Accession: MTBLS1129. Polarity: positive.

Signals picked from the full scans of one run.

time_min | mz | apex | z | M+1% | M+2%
4.23 | 624.825 | 5.0e4 | - | - | -
4.23 | 625.534 | 4.5e4 | - | - | -
4.23 | 631.822 | 4.4e4 | - | - | -
4.23 | 625.957 | 4.4e4 | - | - | -
4.23 | 630.828 | 4.3e4 | - | - | -
4.23 | 625.113 | 4.2e4 | - | - | -
4.23 | 626.100 | 3.5e4 | - | - | -
4.23 | 733.131 | 3.4e4 | 1 | 59 | -
4.23 | 631.393 | 3.3e4 | - | - | -
4.23 | 733.951 | 3.0e4 | - | - | -
4.23 | 733.784 | 2.9e4 | 3 | 69 | -
4.23 | 867.337 | 2.4e4 | 1 | 72 | -
4.23 | 732.960 | 2.4e4 | 3 | 107 | -
4.23 | 632.106 | 2.4e4 | - | - | -
4.23 | 638.536 | 2.3e4 | - | - | -
4.23 | 727.444 | 2.3e4 | - | - | -
4.23 | 876.144 | 2.0e4 | - | - | -
4.23 | 734.780 | 1.8e4 | - | - | -
4.23 | 628.818 | 1.7e4 | - | - | -
4.23 | 740.636 | 1.7e4 | - | - | -
4.23 | 877.136 | 1.7e4 | - | - | -
4.23 | 622.261 | 1.7e4 | - | - | -
4.23 | 632.815 | 1.4e4 | - | - | -
4.23 | 637.970 | 4.6e4 | - | - | -
4.23 | 631.539 | 4.6e4 | 1 | 41 | -
4.23 | 631.684 | 4.5e4 | - | - | -
4.23 | 637.827 | 4.4e4 | 1 | 54 | -
4.23 | 631.118 | 3.8e4 | - | - | -
4.23 | 637.260 | 3.3e4 | - | - | -
4.23 | 638.110 | 3.1e4 | - | - | -
4.23 | 740.462 | 3.0e4 | 1 | 58 | -
4.23 | 631.964 | 3.0e4 | - | - | -
4.23 | 637.682 | 2.9e4 | - | - | -
4.23 | 644.399 | 2.9e4 | - | - | -
4.23 | 632.391 | 2.8e4 | - | - | -
4.23 | 741.291 | 2.7e4 | - | - | -
4.23 | 634.823 | 2.5e4 | - | - | -
4.23 | 643.552 | 2.5e4 | - | - | -
4.23 | 632.248 | 2.3e4 | - | - | -
4.23 | 643.972 | 2.3e4 | - | - | -
4.23 | 638.675 | 2.1e4 | - | - | -
4.23 | 747.800 | 1.9e4 | - | - | -
4.23 | 565.979 | 1.9e4 | - | - | -
4.23 | 884.949 | 1.8e4 | 1 | 80 | -
4.23 | 740.796 | 1.8e4 | 3 | 143 | -
4.23 | 867.543 | 1.7e4 | - | - | -
4.23 | 876.343 | 1.7e4 | - | - | -
4.23 | 747.636 | 1.6e4 | - | - | -
4.23 | 748.462 | 1.5e4 | 3 | 100 | -
4.23 | 876.938 | 1.5e4 | - | - | -
4.23 | 565.851 | 1.4e4 | - | - | -
4.23 | 755.307 | 1.2e4 | - | - | -
4.24 | 637.121 | 3.3e4 | - | - | -
4.24 | 644.257 | 3.0e4 | - | - | -
4.24 | 644.116 | 3.0e4 | - | - | -
4.24 | 649.838 | 2.5e4 | - | - | -
4.24 | 650.401 | 2.4e4 | 1 | 49 | -
4.24 | 643.405 | 2.4e4 | - | - | -
4.24 | 643.695 | 2.3e4 | - | - | -
4.24 | 650.548 | 2.2e4 | - | - | -
4.24 | 644.828 | 2.1e4 | - | - | -
4.24 | 748.630 | 1.9e4 | - | - | -
4.24 | 643.834 | 1.9e4 | - | - | -
4.24 | 631.268 | 1.9e4 | - | - | -
4.24 | 656.982 | 1.8e4 | - | - | -
4.24 | 649.695 | 1.7e4 | - | - | -
4.24 | 755.966 | 1.6e4 | - | - | -
4.24 | 571.481 | 1.6e4 | 2 | 80 | -
4.24 | 755.797 | 1.4e4 | - | - | -
4.24 | 641.825 | 1.4e4 | - | - | -
4.24 | 640.971 | 1.4e4 | - | - | -
4.24 | 572.231 | 1.4e4 | - | - | -
4.24 | 885.149 | 1.4e4 | - | - | -
4.24 | 638.962 | 1.3e4 | - | - | -
4.24 | 644.543 | 1.3e4 | - | - | -
4.24 | 645.108 | 1.3e4 | - | - | -
4.24 | 770.475 | 1.3e4 | 1 | 74 | -
4.24 | 650.975 | 1.3e4 | - | - | -
4.24 | 609.044 | 1.3e4 | - | - | -
4.24 | 566.231 | 1.2e4 | - | - | -
4.24 | 902.556 | 1.2e4 | - | - | -
4.24 | 656.836 | 2.3e4 | - | - | -
4.24 | 650.692 | 2.3e4 | - | - | -
4.24 | 649.983 | 2.0e4 | - | - | -
4.24 | 656.698 | 1.8e4 | - | - | -
4.24 | 571.609 | 1.8e4 | 2 | 54 | -
4.24 | 662.986 | 1.6e4 | - | - | -
4.24 | 650.834 | 1.6e4 | - | - | -
4.24 | 655.984 | 1.5e4 | - | - | -
4.24 | 650.264 | 1.4e4 | - | - | -
4.24 | 762.473 | 1.4e4 | - | - | -
4.24 | 663.126 | 1.4e4 | - | - | -
4.24 | 571.355 | 1.3e4 | - | - | -
4.24 | 762.310 | 1.2e4 | - | - | -
4.24 | 651.116 | 1.2e4 | - | - | -
4.24 | 663.836 | 1.0e4 | - | - | -
4.24 | 656.560 | 1.0e4 | - | - | -
4.24 | 903.345 | 9.7e3 | - | - | -
4.24 | 576.492 | 9.1e3 | - | - | -
4.25 | 576.985 | 1.8e4 | 2 | 72 | -
4.25 | 662.414 | 1.1e4 | - | - | -
4.25 | 911.366 | 1.1e4 | - | - | -
4.25 | 668.571 | 1.1e4 | - | - | -
4.25 | 579.858 | 1.0e4 | - | - | -
4.25 | 769.812 | 1.0e4 | - | - | -
4.25 | 669.410 | 9.1e3 | - | - | -
4.25 | 735.060 | 8.3e3 | 1 | 76 | -
4.25 | 590.867 | 7.8e3 | - | - | -
4.25 | 663.408 | 7.7e3 | - | - | -
4.26 | 255.942 | 1.0e4 | - | - | -
4.26 | 601.873 | 1.0e4 | - | - | -
4.26 | 601.707 | 8.1e3 | - | - | -
4.26 | 231.907 | 6.7e3 | - | - | -
4.26 | 914.317 | 6.0e3 | - | - | -
4.26 | 608.383 | 9.1e3 | - | - | -
4.26 | 674.610 | 8.2e3 | - | - | -
4.26 | 673.420 | 7.2e3 | - | - | -
4.26 | 752.870 | 6.7e3 | - | - | -
4.26 | 239.969 | 6.0e3 | - | - | -
4.26 | 664.822 | 5.7e3 | - | - | -
4.27 | 630.396 | 1.1e4 | - | - | -
4.27 | 691.035 | 8.5e3 | - | - | -
4.27 | 630.572 | 7.4e3 | - | - | -
4.27 | 761.471 | 7.4e3 | - | - | -
4.27 | 616.550 | 7.3e3 | - | - | -
4.27 | 708.846 | 6.9e3 | - | - | -
4.27 | 615.385 | 6.6e3 | - | - | -
4.27 | 579.697 | 5.9e3 | - | - | -
4.27 | 587.203 | 5.3e3 | - | - | -
4.27 | 815.254 | 4.9e3 | - | - | -
4.27 | 701.030 | 4.8e3 | - | - | -
4.27 | 246.241 | 7.3e4 | 1 | 13 | -
4.27 | 479.141 | 1.4e4 | - | - | -
4.27 | 859.282 | 7.1e3 | - | - | -
4.27 | 587.029 | 5.9e3 | - | - | -
4.27 | 717.649 | 5.7e3 | - | - | -
4.27 | 602.040 | 5.1e3 | - | - | -
4.27 | 929.038 | 4.8e3 | - | - | -
4.27 | 608.055 | 4.8e3 | 2 | 117 | -
4.27 | 608.715 | 4.7e3 | - | - | -
4.28 | 187.126 | 4.3e4 | 1 | 10 | -
4.28 | 481.140 | 1.5e4 | - | - | -
4.28 | 631.224 | 7.6e3 | - | - | -
4.28 | 579.690 | 7.0e3 | - | - | -
4.28 | 600.881 | 6.6e3 | 3 | 87 | -
4.28 | 709.436 | 5.4e3 | - | - | -
4.28 | 709.639 | 5.1e3 | - | - | -
4.28 | 631.890 | 4.9e3 | - | - | -
4.28 | 623.553 | 5.3e3 | - | - | -
4.28 | 637.902 | 4.9e3 | - | - | -
4.28 | 622.729 | 4.9e3 | - | - | -
4.29 | 290.075 | 6.6e3 | - | - | -
4.29 | 893.780 | 4.9e3 | - | - | -
4.30 | 398.342 | 6.2e3 | - | - | -
4.30 | 609.219 | 4.7e3 | - | - | -
4.30 | 804.254 | 4.7e3 | - | - | -
4.31 | 353.229 | 1.2e4 | - | - | -
4.32 | 760.588 | 6.5e3 | - | - | -
4.33 | 918.397 | 5.7e3 | - | - | -
4.34 | 918.219 | 5.4e3 | - | - | -
4.35 | 199.183 | 7.5e3 | - | - | -
4.35 | 262.236 | 5.2e3 | - | - | -
4.36 | 255.945 | 9.8e3 | - | - | -
4.36 | 609.210 | 4.7e3 | - | - | -
4.38 | 412.281 | 5.5e3 | - | - | -
4.39 | 261.110 | 8.3e4 | 1 | 11 | -
4.42 | 181.085 | 7.4e3 | - | - | -
4.51 | 194.153 | 6.8e3 | - | - | -
4.51 | 101.950 | 6.4e3 | - | - | -
4.56 | 557.222 | 6.1e3 | - | - | -
4.59 | 113.963 | 9.5e3 | - | - | -
4.60 | 287.173 | 8.4e3 | - | - | -
4.62 | 367.136 | 6.7e3 | - | - | -
4.64 | 250.177 | 1.5e4 | - | - | -
4.66 | 158.154 | 6.0e4 | 1 | 8 | -
4.66 | 160.986 | 6.7e3 | - | - | -
4.68 | 143.996 | 3.2e4 | - | - | -
4.71 | 225.195 | 2.9e4 | - | - | -
4.73 | 292.153 | 3.7e4 | 1 | 14 | -
4.78 | 359.289 | 5.7e3 | - | - | -
4.83 | 355.263 | 6.0e4 | 1 | 21 | 3
4.83 | 373.272 | 1.9e4 | 1 | 24 | -
4.83 | 353.156 | 7.5e3 | - | - | -
4.83 | 244.638 | 5.9e3 | 2 | 33 | -
4.83 | 224.124 | 4.7e3 | - | - | -
4.86 | 309.131 | 2.3e4 | 1 | 15 | -
4.86 | 232.927 | 7.6e3 | - | - | -
4.86 | 475.240 | 5.1e3 | 1 | 27 | -
4.87 | 255.942 | 1.3e4 | - | - | -
4.87 | 128.019 | 1.0e4 | - | - | -
4.87 | 134.117 | 5.6e3 | - | - | -
4.88 | 123.040 | 9.1e3 | - | - | -
4.89 | 97.991 | 3.0e4 | - | - | -
4.90 | 299.183 | 2.7e4 | 1 | 13 | -
4.90 | 414.299 | 8.1e3 | 1 | 30 | -
4.91 | 272.933 | 7.8e3 | - | - | -
4.93 | 230.246 | 4.0e4 | 1 | 12 | -
4.94 | 130.966 | 1.9e4 | - | - | -
4.95 | 288.291 | 5.4e3 | - | - | -
4.97 | 290.267 | 3.4e4 | 1 | 15 | -
4.97 | 684.163 | 4.7e3 | 1 | 40 | -
4.98 | 614.182 | 1.4e4 | 1 | 34 | -
4.98 | 616.427 | 1.2e4 | - | - | -
4.98 | 700.129 | 6.0e3 | 1 | 37 | -
4.99 | 288.287 | 7.5e3 | - | - | -
4.99 | 385.305 | 7.3e3 | 1 | 22 | -
5.01 | 218.913 | 2.8e4 | - | - | -
5.01 | 198.940 | 1.1e4 | - | - | -
5.01 | 280.099 | 5.6e3 | - | - | -
5.02 | 414.300 | 1.7e4 | 1 | 24 | -
5.02 | 255.942 | 1.4e4 | - | - | -
5.02 | 158.961 | 7.4e3 | - | - | -
5.05 | 272.257 | 6.6e3 | - | - | -
5.06 | 139.017 | 5.1e3 | - | - | -
5.08 | 200.236 | 4.7e4 | 1 | 13 | -
5.10 | 443.232 | 5.8e3 | 1 | 29 | -
5.10 | 289.292 | 5.1e3 | - | - | -
5.11 | 491.229 | 5.5e4 | 1 | 20 | 49
5.11 | 215.158 | 3.7e4 | 1 | 12 | -
5.11 | 535.205 | 1.5e4 | 1 | 21 | 103
5.11 | 318.105 | 9.3e3 | 1 | 15 | 49
5.11 | 492.227 | 1.1e4 | - | - | -
5.11 | 244.261 | 4.9e3 | - | - | -
5.16 | 254.249 | 7.3e3 | - | - | -
5.17 | 214.252 | 1.2e4 | - | - | -
5.20 | 239.966 | 8.4e3 | - | - | -
5.21 | 256.299 | 5.2e3 | - | - | -
5.22 | 142.976 | 2.1e4 | - | - | -
5.23 | 272.936 | 7.1e3 | - | - | -
5.23 | 230.246 | 2.1e4 | - | - | -
5.24 | 134.116 | 6.0e3 | - | - | -
5.25 | 128.950 | 1.0e4 | - | - | -
5.33 | 174.127 | 2.6e4 | 1 | 12 | -
5.33 | 184.002 | 8.6e3 | - | - | -
5.34 | 280.263 | 1.8e4 | 1 | 17 | -
5.34 | 387.322 | 6.4e4 | 1 | 20 | 2
5.35 | 324.235 | 9.4e3 | 1 | 20 | -
5.40 | 760.584 | 6.3e3 | - | - | -
5.40 | 255.942 | 1.4e4 | - | - | -
5.41 | 437.193 | 1.5e4 | 1 | 22 | -
5.41 | 453.170 | 5.3e3 | 1 | 24 | -
5.42 | 415.211 | 5.6e3 | 1 | 24 | -
5.43 | 112.978 | 1.0e4 | - | - | -
5.44 | 346.197 | 4.0e4 | 1 | 15 | -
5.45 | 429.368 | 3.4e4 | 1 | 22 | -
5.45 | 459.465 | 2.2e4 | - | - | -
5.45 | 238.109 | 1.4e4 | 2 | 24 | -
5.45 | 325.138 | 6.3e3 | 1 | 16 | -
5.45 | 268.264 | 6.3e3 | - | - | -
5.45 | 159.076 | 5.8e3 | - | - | -
5.45 | 307.128 | 5.8e3 | - | - | -
5.45 | 482.324 | 4.6e3 | - | - | -
5.50 | 293.208 | 6.5e3 | 1 | 20 | -
5.51 | 298.045 | 2.1e4 | - | - | -
5.51 | 280.099 | 5.9e3 | - | - | -
5.52 | 302.305 | 3.9e4 | 1 | 16 | -
5.52 | 167.011 | 1.4e4 | - | - | -
5.52 | 539.207 | 1.2e4 | 1 | 25 | -
5.54 | 357.279 | 3.4e4 | 1 | 23 | -
5.55 | 318.300 | 1.4e4 | 1 | 19 | -
5.55 | 272.200 | 1.1e4 | 1 | 17 | -
5.57 | 485.332 | 1.1e4 | 1 | 24 | -
5.60 | 255.945 | 1.3e4 | - | - | -
5.61 | 455.385 | 1.2e4 | 1 | 24 | -
5.62 | 354.284 | 8.6e4 | 1 | 15 | 2
5.62 | 359.239 | 5.8e4 | 1 | 14 | 3
5.62 | 175.131 | 5.5e3 | - | - | -
5.62 | 337.105 | 6.8e4 | 1 | 15 | 2
5.62 | 382.317 | 8.8e3 | 1 | 23 | -
5.62 | 104.106 | 6.3e3 | - | - | -
5.63 | 468.309 | 3.4e4 | 1 | 19 | -
5.63 | 253.629 | 5.3e3 | 2 | 31 | -
5.63 | 346.311 | 1.2e4 | 1 | 25 | -
5.64 | 357.279 | 3.4e4 | 1 | 23 | -
5.64 | 263.201 | 1.6e4 | 1 | 15 | -
5.64 | 236.640 | 5.7e3 | 2 | 26 | -
5.65 | 255.945 | 1.3e4 | - | - | -
5.67 | 518.326 | 6.9e3 | 1 | 27 | -
5.69 | 542.323 | 5.4e3 | - | - | -
5.69 | 350.253 | 5.0e3 | 1 | 26 | -
5.71 | 228.267 | 3.3e4 | 1 | 13 | -
5.71 | 158.026 | 1.7e4 | - | - | -
5.74 | 289.139 | 6.1e4 | 1 | 13 | 2
5.74 | 300.288 | 3.2e4 | 1 | 17 | -
5.74 | 149.059 | 8.4e3 | - | - | -
5.74 | 252.269 | 7.0e3 | 1 | 17 | -
5.75 | 322.270 | 9.1e3 | 1 | 17 | -
5.75 | 264.268 | 5.4e3 | - | - | -
5.77 | 255.942 | 1.2e4 | - | - | -
5.78 | 452.276 | 1.4e4 | 1 | 19 | -
5.78 | 410.265 | 5.3e3 | 1 | 20 | -
5.80 | 416.338 | 7.7e3 | - | - | -
5.80 | 494.323 | 7.9e4 | 1 | 19 | 3
5.80 | 516.306 | 6.3e3 | 1 | 29 | -
5.81 | 266.638 | 1.2e4 | - | - | -
5.81 | 242.282 | 9.4e3 | - | - | -
5.81 | 374.317 | 8.3e3 | 1 | 26 | -
5.82 | 255.945 | 1.2e4 | 1 | 23 | -
5.83 | 502.292 | 2.9e4 | 1 | 21 | 5
5.83 | 255.193 | 2.7e4 | 1 | 12 | -
5.83 | 361.273 | 7.2e3 | 1 | 27 | -
5.83 | 482.325 | 4.6e3 | - | - | -
5.84 | 372.311 | 1.0e4 | 1 | 22 | -
5.84 | 277.236 | 8.3e3 | - | - | -
5.84 | 258.278 | 6.4e3 | 1 | 18 | -
5.85 | 304.300 | 3.3e4 | 1 | 20 | -
5.86 | 343.244 | 2.8e4 | 1 | 14 | -
5.86 | 321.262 | 1.6e4 | - | - | -
5.86 | 511.159 | 1.3e4 | 1 | 23 | -
5.86 | 527.131 | 8.3e3 | 1 | 24 | 11
5.87 | 256.299 | 5.1e3 | - | - | -
5.88 | 255.945 | 1.1e4 | - | - | -
5.88 | 452.278 | 9.8e3 | - | - | -
5.88 | 134.117 | 6.4e3 | - | - | -
5.88 | 478.290 | 1.0e4 | - | - | -
5.88 | 452.274 | 9.6e3 | - | - | -
5.89 | 81.520 | 1.5e4 | - | - | -
5.89 | 337.273 | 4.7e3 | - | - | -
5.90 | 302.305 | 3.5e4 | 1 | 16 | -
5.90 | 284.292 | 9.3e3 | - | - | -
5.91 | 415.353 | 1.6e4 | 1 | 21 | -
5.91 | 279.647 | 1.7e4 | 2 | 30 | -
5.91 | 542.320 | 9.6e3 | 1 | 25 | -
5.91 | 604.291 | 4.6e3 | 1 | 29 | -
5.92 | 544.338 | 1.3e4 | 1 | 25 | -
5.95 | 255.942 | 1.2e4 | - | - | -
5.95 | 255.945 | 1.2e4 | - | - | -
5.96 | 482.325 | 6.8e4 | 1 | 20 | 3
5.96 | 260.638 | 9.3e3 | - | - | -
5.97 | 526.293 | 1.9e4 | 1 | 23 | 11
5.97 | 504.304 | 6.1e3 | 1 | 21 | -
5.98 | 603.294 | 5.1e3 | - | - | -
5.99 | 568.340 | 5.3e4 | 1 | 24 | 4
5.99 | 303.647 | 1.2e4 | 2 | 32 | -
6.00 | 502.293 | 3.6e4 | 1 | 23 | -
6.00 | 500.273 | 1.2e4 | 1 | 21 | -
6.00 | 473.198 | 1.2e4 | 1 | 21 | -
6.00 | 516.241 | 1.1e4 | 1 | 20 | -
6.00 | 258.623 | 9.7e3 | 2 | 31 | -
6.00 | 337.272 | 7.2e3 | 1 | 26 | -
6.00 | 460.281 | 6.4e3 | 1 | 21 | -
6.00 | 590.321 | 5.8e3 | - | - | -
6.01 | 215.922 | 2.5e4 | - | - | -
6.01 | 298.046 | 2.3e4 | - | - | -
6.01 | 316.058 | 9.2e3 | - | - | -
6.01 | 188.919 | 7.6e3 | - | - | -
6.01 | 151.035 | 4.9e3 | - | - | -
6.02 | 104.107 | 8.2e4 | 1 | 4 | -
6.02 | 520.574 | 6.2e4 | 1 | 10 | -
6.02 | 604.293 | 4.8e4 | 1 | 25 | 5
6.02 | 459.355 | 2.0e4 | - | - | -
6.02 | 321.624 | 2.0e4 | 2 | 33 | -
6.02 | 520.752 | 1.7e4 | - | - | -
6.02 | 539.313 | 1.4e4 | 2 | 56 | -
6.02 | 621.282 | 1.3e4 | - | - | -
6.02 | 566.322 | 1.3e4 | 1 | 26 | -
6.02 | 558.291 | 1.1e4 | 1 | 23 | -
6.02 | 483.246 | 7.5e3 | - | - | -
6.02 | 627.295 | 6.7e3 | - | - | -
6.02 | 588.313 | 6.0e3 | 1 | 39 | -
6.02 | 628.298 | 5.1e3 | - | - | -
6.03 | 291.646 | 1.4e4 | 2 | 36 | -
6.03 | 457.400 | 1.4e4 | 1 | 25 | -
6.03 | 313.634 | 7.9e3 | 2 | 42 | -
6.03 | 314.305 | 6.6e3 | 1 | 20 | -
6.06 | 436.282 | 2.0e4 | 1 | 20 | 4
6.08 | 214.090 | 3.2e4 | - | - | -
6.09 | 255.945 | 1.2e4 | - | - | -
6.11 | 110.008 | 8.8e3 | - | - | -
6.12 | 330.337 | 2.1e4 | 1 | 20 | -
6.12 | 424.283 | 2.1e4 | 1 | 18 | -
6.12 | 235.169 | 1.5e4 | 1 | 18 | -
6.13 | 448.340 | 7.9e3 | 1 | 24 | -
6.13 | 369.350 | 1.4e4 | - | - | -
6.14 | 508.340 | 1.6e4 | 1 | 22 | -
6.15 | 313.272 | 3.2e4 | 1 | 18 | 2
6.15 | 332.329 | 6.1e3 | 1 | 26 | -
6.15 | 492.238 | 5.7e3 | 1 | 21 | -
6.15 | 454.291 | 4.7e4 | 1 | 18 | 2
6.15 | 476.275 | 6.9e3 | 1 | 22 | -
6.16 | 570.353 | 9.4e3 | 1 | 28 | 9
6.16 | 246.623 | 7.0e3 | - | - | -
6.16 | 298.347 | 1.1e4 | 1 | 23 | -
6.17 | 462.298 | 2.9e4 | 1 | 20 | 3
6.17 | 279.233 | 2.7e4 | 1 | 17 | -
6.17 | 240.099 | 7.1e3 | - | - | -
6.17 | 104.107 | 4.8e4 | - | - | -
6.17 | 580.292 | 3.8e4 | 1 | 24 | 5
6.17 | 309.624 | 1.5e4 | 2 | 30 | -
6.17 | 184.073 | 1.5e4 | - | - | -
6.17 | 597.282 | 1.1e4 | 1 | 26 | -
6.17 | 534.294 | 7.7e3 | 1 | 24 | -
6.17 | 515.312 | 7.5e3 | 2 | 50 | -
6.17 | 276.654 | 7.3e3 | 2 | 28 | -
6.17 | 478.326 | 7.2e3 | - | - | -
6.17 | 603.297 | 5.9e3 | 1 | 32 | -
6.17 | 336.219 | 5.5e3 | - | - | -
6.17 | 301.636 | 5.1e3 | 2 | 46 | -
6.17 | 268.301 | 4.7e3 | - | - | -
6.18 | 267.648 | 9.2e4 | 2 | 22 | -
